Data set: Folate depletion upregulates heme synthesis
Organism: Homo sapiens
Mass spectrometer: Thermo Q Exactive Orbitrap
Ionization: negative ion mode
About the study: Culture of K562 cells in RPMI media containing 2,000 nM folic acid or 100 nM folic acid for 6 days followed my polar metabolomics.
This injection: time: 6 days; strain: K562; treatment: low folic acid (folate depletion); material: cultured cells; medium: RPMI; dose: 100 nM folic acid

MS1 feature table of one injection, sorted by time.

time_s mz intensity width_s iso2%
308 247.063 5.7e5 7 -
308 334.078 5.2e5 33 -
308 116.035 3.2e5 33 -
308 266.043 3.1e5 33 -
308 100.985 2.9e5 102 -
308 109.029 2.6e5 24 -
308 341.069 2.5e5 4 -
308 254.078 1.8e5 46 -
308 232.924 1.7e5 8 -
308 235.121 1.6e5 89 -
308 411.078 1.5e5 27 -
308 322.078 1.5e5 31 -
308 290.051 1.4e5 37 -
308 197.009 1.2e5 33 -
308 246.067 1.0e5 8 -
308 259.093 9.3e4 30 -
308 341.052 9.2e4 20 -
308 289.075 9.1e4 22 -
308 93.034 7.9e4 46 -
308 248.041 7.4e4 31 -
308 149.035 7.3e4 15 -
310 205.035 5.7e5 24 -
310 141.019 1.8e5 35 -
310 195.030 1.4e5 37 -
310 231.984 8.3e4 25 -
311 295.057 1.3e5 21 -
311 294.054 8.5e4 24 -
312 218.103 5.2e5 9 -
312 179.525 4.0e5 35 -
312 331.078 2.6e5 35 -
312 163.014 2.2e5 9 -
312 378.085 1.5e5 14 -
312 395.071 1.3e5 7 -
312 337.066 1.3e5 28 -
312 231.051 1.1e5 33 -
312 239.019 1.0e5 36 -
312 196.998 9.3e4 115 -
312 135.971 8.9e4 67 -
312 439.099 8.8e4 18 -
314 293.051 7.6e5 23 -
